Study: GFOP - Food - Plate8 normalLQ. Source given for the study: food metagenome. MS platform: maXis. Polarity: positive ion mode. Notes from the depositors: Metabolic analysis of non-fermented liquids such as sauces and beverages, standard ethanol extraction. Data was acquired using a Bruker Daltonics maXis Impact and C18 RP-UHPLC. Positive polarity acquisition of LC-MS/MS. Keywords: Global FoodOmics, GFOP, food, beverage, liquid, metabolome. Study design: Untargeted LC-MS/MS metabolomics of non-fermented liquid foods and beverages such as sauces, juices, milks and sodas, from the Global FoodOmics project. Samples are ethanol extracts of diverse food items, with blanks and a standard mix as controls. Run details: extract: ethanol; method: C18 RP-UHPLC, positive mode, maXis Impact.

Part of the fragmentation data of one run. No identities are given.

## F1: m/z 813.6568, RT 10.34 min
184.0735(100)
813.6597(57)
629.5513(23)
810.5986(11)
630.5547(9)
185.0750(7)
811.6323(6)
493.4293(4)
321.2420(4)
293.2118(4)
631.5563(2)
603.5348(2)
146.9826(2)
521.4579(2)
494.4284(2)
531.4001(2)
613.4772(1)
341.3067(1)

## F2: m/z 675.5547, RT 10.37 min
675.5543(100)
397.3337(12)
420.3073(4)
537.4988(4)
411.3457(4)
575.5078(4)
278.2849(4)
419.3163(4)
239.2375(4)
551.5036(4)
565.5110(3)
384.3255(2)
577.5229(2)
398.3312(2)
538.5021(2)
433.3336(2)
425.3587(2)
552.5082(2)

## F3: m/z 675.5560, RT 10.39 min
675.5525(100)
397.3297(13)
575.4963(9)
369.3001(6)
576.5001(5)
184.0747(5)
672.6219(4)
573.4927(4)
85.1027(4)
551.5020(4)
587.4978(4)
559.4694(4)
420.3230(3)

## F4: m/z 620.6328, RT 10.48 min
540.0066(100)
266.2834(39)
477.9883(31)
558.0162(31)
475.9921(19)
393.9690(16)
455.9855(14)
354.3761(13)
415.9733(12)
602.6229(10)
541.0103(10)
413.9777(9)
331.9527(9)
351.9590(7)
267.2880(7)
603.6257(7)
284.2939(6)
289.9427(5)

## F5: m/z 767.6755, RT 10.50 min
467.4105(100)
184.0739(91)
493.4250(58)
495.4395(35)
577.5184(34)
468.4149(30)
549.4879(25)
185.0774(24)
521.4576(21)
629.5514(19)
494.4312(18)
578.5220(15)
186.0765(15)
465.3935(13)
550.4904(12)
579.5328(12)
274.0899(8)
265.2514(8)

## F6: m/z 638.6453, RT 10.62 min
620.6385(100)
284.2945(60)
621.6392(51)
266.2838(27)
302.3047(18)
638.6396(17)
354.3683(12)
622.6378(11)
355.3727(10)
602.6240(8)
298.3039(8)
264.2710(7)
340.3607(7)
267.2896(6)
252.2719(5)

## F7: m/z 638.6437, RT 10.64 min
620.6376(100)
621.6348(43)
284.2954(37)
266.2865(32)
354.3778(27)
264.2668(16)
302.3073(15)
298.3108(12)
622.6403(12)
285.2989(11)
638.6451(10)
602.6288(10)
280.2931(9)
355.3777(8)
340.3564(7)
267.2880(7)
254.2885(5)

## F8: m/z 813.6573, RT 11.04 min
813.6571(100)
319.2247(15)
521.4580(6)
585.4522(5)
184.0721(5)
557.4192(4)
613.4803(3)
535.4413(3)
495.4388(3)
493.4278(3)
320.2303(2)
522.4600(2)
496.4468(2)
207.9968(2)
547.4712(2)
321.2429(2)
558.4276(2)
519.4456(2)

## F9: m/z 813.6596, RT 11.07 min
813.6584(100)
319.2242(13)
557.4199(5)
521.4583(4)
585.4503(3)
320.2290(2)
321.2392(2)
613.4775(2)
535.4380(2)
184.0737(2)
495.4433(2)
496.4475(2)
207.9995(2)
563.4666(2)
591.4966(2)
493.4277(1)
519.4379(1)
558.4162(1)

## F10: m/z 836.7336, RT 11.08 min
184.0730(100)
521.4564(48)
319.2306(39)
535.4363(28)
577.5192(21)
561.4609(18)
495.4359(17)
836.7295(17)
603.5270(16)
591.5264(14)
536.4328(14)
563.4592(13)
617.5085(13)
557.4247(12)
583.4337(12)
592.5114(12)
639.5109(11)
279.2320(11)

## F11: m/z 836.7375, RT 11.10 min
184.0732(100)
521.4593(45)
319.2256(39)
577.5195(29)
557.4160(29)
603.5428(25)
535.4354(23)
585.4496(19)
836.7380(17)
563.4666(16)
183.1741(15)
523.4675(15)
536.4474(14)
537.4440(13)
591.4980(13)
522.4490(12)
547.4752(12)
589.4785(11)

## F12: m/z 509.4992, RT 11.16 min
254.2487(100)
282.2795(94)
283.2814(21)
299.3056(20)
271.2719(19)
281.2949(17)
255.2546(16)
253.2657(8)
284.2858(8)
272.2750(7)
226.2153(6)
507.3293(5)

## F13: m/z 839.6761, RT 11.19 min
839.6723(100)
319.2244(11)
557.4207(4)
639.4930(3)
521.4547(3)
184.0753(3)
837.6558(3)
583.4338(2)
535.4380(2)
522.4598(2)
611.4617(2)
320.2300(2)
604.5302(1)
495.4443(1)
563.4617(1)
836.6253(1)
584.4327(1)
613.4970(1)

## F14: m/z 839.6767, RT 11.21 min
839.6750(100)
319.2209(10)
837.6586(4)
184.0760(4)
557.4217(3)
320.2288(3)
522.4694(3)
523.4707(2)
521.4572(2)
639.4991(2)
640.4991(2)
547.4716(2)
603.5334(2)
561.4518(1)
836.7217(1)
558.4213(1)
279.2337(1)
495.4361(1)

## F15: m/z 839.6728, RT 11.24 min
839.6764(100)
319.2241(11)
837.6616(6)
557.4205(4)
547.4722(4)
184.0731(4)
583.4376(3)
521.4595(2)
613.4889(2)
639.5050(2)
611.4645(2)
584.4408(2)
522.4594(1)
320.2235(1)
558.4272(1)
536.4490(1)
577.5132(1)
261.1482(1)

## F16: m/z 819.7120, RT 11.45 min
521.4560(100)
816.6775(69)
519.4417(66)
522.4586(32)
575.5033(29)
547.4730(27)
817.6788(22)
601.5179(22)
520.4434(19)
573.4860(17)
815.6716(16)
602.5182(16)
545.4553(14)
576.5034(11)
548.4735(10)
535.4307(10)
523.4692(9)
95.0844(9)

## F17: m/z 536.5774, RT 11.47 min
536.5764(100)
282.2763(9)
284.2807(4)
46.9764(3)

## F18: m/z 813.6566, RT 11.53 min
813.6584(100)
319.2166(12)
521.4555(10)
557.4241(8)
495.4380(8)
519.4396(7)
313.2766(7)
207.9958(6)
547.4857(5)
496.4679(5)
321.2370(5)
493.4181(4)
585.4565(4)
563.4628(4)

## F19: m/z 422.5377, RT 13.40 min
149.0111(100)
131.0015(73)
167.0235(47)
331.9598(15)
393.9679(13)
377.0102(13)
282.8979(12)
226.8951(11)
116.9853(11)
246.9181(11)
290.9267(11)

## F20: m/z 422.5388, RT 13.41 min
149.0118(100)
131.0021(60)
167.0224(55)
98.9753(14)
415.9648(13)
112.9913(11)
297.9925(10)
377.0154(10)
393.9668(10)
